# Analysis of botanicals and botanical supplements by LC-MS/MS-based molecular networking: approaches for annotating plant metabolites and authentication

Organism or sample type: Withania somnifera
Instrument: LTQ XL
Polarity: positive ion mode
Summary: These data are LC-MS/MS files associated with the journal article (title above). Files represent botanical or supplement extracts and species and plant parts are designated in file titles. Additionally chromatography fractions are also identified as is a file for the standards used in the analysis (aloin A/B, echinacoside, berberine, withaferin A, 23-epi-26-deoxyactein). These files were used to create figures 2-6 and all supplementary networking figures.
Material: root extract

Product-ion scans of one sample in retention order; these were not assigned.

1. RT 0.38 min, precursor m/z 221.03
72.86 1000 / 132.91 40 / 136.98 48 / 150.98 33 / 165.05 168 / 175.15 56 / 178.94 157 / 192.99 237 / 205.04 928 / 206.05 400 / 221.03 168

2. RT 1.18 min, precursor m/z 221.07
72.87 1000 / 136.88 34 / 150.87 33 / 153.02 46 / 164.91 67 / 175.17 44 / 179.11 130 / 193.11 127 / 203.12 104 / 204.93 968 / 206.18 282 / 221.14 63

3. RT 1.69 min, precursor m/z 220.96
72.78 1000 / 136.94 53 / 165.03 65 / 179.10 128 / 193.00 122 / 203.13 34 / 204.01 195 / 205.05 800 / 206.08 176 / 207.02 83 / 221.09 63

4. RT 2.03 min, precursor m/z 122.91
56.95 39 / 66.92 41 / 78.69 51 / 80.98 231 / 81.89 10 / 92.85 17 / 94.86 238 / 95.91 10 / 104.79 140 / 113.91 174 / 120.92 10 / 122.92 1000

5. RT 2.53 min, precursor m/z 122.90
66.88 56 / 76.92 19 / 78.78 40 / 80.97 489 / 81.95 40 / 94.96 282 / 121.05 17 / 122.90 1000

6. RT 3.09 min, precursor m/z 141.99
81.81 55 / 92.97 86 / 95.94 119 / 97.85 467 / 99.92 29 / 100.92 75 / 123.91 885 / 124.84 274 / 142.02 1000

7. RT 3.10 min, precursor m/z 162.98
79.96 54 / 93.89 416 / 104.88 34 / 106.94 43 / 117.97 62 / 119.88 486 / 120.94 39 / 134.05 210 / 134.93 51 / 144.94 62 / 145.97 1000 / 162.96 226

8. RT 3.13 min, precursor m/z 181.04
81.89 222 / 83.92 130 / 99.95 138 / 110.77 65 / 122.92 188 / 126.00 406 / 134.02 64 / 136.03 136 / 137.98 1000 / 139.81 115 / 152.98 162 / 162.97 606 / 163.99 918 / 180.96 273

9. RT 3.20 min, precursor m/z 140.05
69.95 47 / 72.13 36 / 79.82 33 / 81.88 125 / 90.85 50 / 94.08 38 / 95.90 172 / 97.95 337 / 98.80 269 / 108.94 28 / 111.92 88 / 121.89 630 / 123.05 68 / 139.97 1000

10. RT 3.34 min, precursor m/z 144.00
83.84 876 / 125.99 1000 / 144.05 187

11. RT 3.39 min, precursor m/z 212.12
83.85 434 / 111.00 37 / 113.99 58 / 142.04 1000 / 152.10 37 / 153.94 354 / 191.17 33 / 194.10 676

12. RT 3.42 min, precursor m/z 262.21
148.94 21 / 150.99 63 / 175.07 18 / 177.07 33 / 188.91 57 / 190.07 175 / 191.10 35 / 204.10 27 / 217.06 222 / 218.12 31 / 234.14 24 / 244.04 46 / 245.05 23 / 262.14 1000

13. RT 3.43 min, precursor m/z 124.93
78.76 73 / 80.89 83 / 82.10 39 / 82.81 74 / 83.93 31 / 93.01 1000 / 93.96 829 / 94.86 65 / 95.93 198 / 96.97 329 / 106.88 352 / 107.86 58 / 125.01 639

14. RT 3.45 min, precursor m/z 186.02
83.92 75 / 123.88 387 / 124.94 1000 / 126.01 134

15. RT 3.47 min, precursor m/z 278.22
151.00 685 / 179.13 144 / 189.05 157 / 190.99 208 / 193.13 115 / 203.14 153 / 232.16 965 / 233.02 438 / 234.07 84 / 236.04 94 / 250.14 227 / 260.07 1000 / 261.19 96 / 278.23 374

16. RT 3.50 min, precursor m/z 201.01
83.96 36 / 92.85 30 / 93.88 36 / 139.88 225 / 140.97 1000 / 158.98 37 / 159.87 56 / 173.01 46 / 182.98 153 / 184.10 134

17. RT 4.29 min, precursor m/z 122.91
66.72 44 / 78.95 24 / 80.84 369 / 94.86 205 / 102.35 20 / 104.83 51 / 122.88 1000

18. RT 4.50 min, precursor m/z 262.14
148.83 23 / 151.11 71 / 175.22 25 / 175.94 27 / 177.03 18 / 188.99 78 / 190.13 209 / 190.96 14 / 206.14 21 / 217.14 250 / 218.15 13 / 234.16 10 / 244.03 69 / 262.14 1000

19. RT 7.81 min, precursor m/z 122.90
66.69 79 / 78.57 57 / 80.87 230 / 81.95 32 / 94.11 56 / 94.84 263 / 104.94 24 / 121.01 10 / 122.88 1000

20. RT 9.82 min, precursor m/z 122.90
56.96 18 / 76.88 9 / 78.89 33 / 80.96 216 / 94.94 266 / 102.52 28 / 105.77 29 / 113.75 12 / 122.96 1000

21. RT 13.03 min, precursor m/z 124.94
80.84 35 / 82.91 95 / 96.96 334 / 106.87 1000 / 124.98 113

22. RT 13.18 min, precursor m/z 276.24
147.18 6 / 161.10 91 / 161.92 26 / 174.20 9 / 175.03 6 / 189.25 12 / 216.17 11 / 232.25 16 / 235.08 24 / 257.61 24 / 258.32 115 / 259.24 28 / 276.16 1000

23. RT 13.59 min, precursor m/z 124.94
68.75 30 / 80.83 49 / 82.95 76 / 92.94 30 / 96.88 343 / 106.98 1000 / 124.80 146

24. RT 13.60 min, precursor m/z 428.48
132.97 675 / 155.07 454 / 167.95 138 / 176.92 624 / 185.08 148 / 199.03 1000 / 220.99 881 / 221.63 146 / 242.93 626 / 265.12 281 / 341.07 169 / 384.21 271 / 406.24 237 / 410.26 124

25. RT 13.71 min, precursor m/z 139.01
68.92 33 / 78.97 59 / 80.86 70 / 82.81 54 / 92.91 145 / 94.85 228 / 97.00 960 / 97.93 485 / 109.49 56 / 110.87 282 / 118.14 139 / 120.98 1000 / 139.01 497

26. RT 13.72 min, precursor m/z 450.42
132.99 232 / 154.96 430 / 176.99 680 / 199.03 689 / 221.11 1000 / 243.10 763 / 264.40 116 / 265.11 238 / 309.19 160 / 344.23 107 / 396.99 85 / 406.16 173 / 432.14 193 / 441.37 92

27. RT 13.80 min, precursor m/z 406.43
123.89 98 / 132.94 400 / 146.07 68 / 154.92 219 / 176.95 662 / 198.98 761 / 221.06 1000 / 221.68 91 / 243.01 533 / 264.95 253 / 309.17 77 / 362.26 203 / 384.23 177 / 388.05 87

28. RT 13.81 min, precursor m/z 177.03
88.91 1000 / 95.00 51 / 120.86 134 / 123.96 86 / 132.95 450 / 135.00 179 / 135.78 52 / 144.87 91 / 145.95 103 / 149.03 175 / 154.95 70 / 156.14 55 / 159.06 371 / 168.02 76

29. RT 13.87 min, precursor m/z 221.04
88.93 97 / 101.90 44 / 123.80 81 / 132.88 611 / 134.92 35 / 146.04 70 / 154.92 568 / 162.94 36 / 168.09 57 / 175.05 46 / 176.95 1000 / 179.14 46 / 180.04 63 / 203.04 105

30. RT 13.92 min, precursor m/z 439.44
132.97 109 / 143.92 207 / 165.90 392 / 177.01 135 / 188.02 534 / 209.96 1000 / 210.64 113 / 232.04 816 / 232.66 86 / 254.04 516 / 276.02 196 / 395.09 120 / 417.22 223 / 421.09 130
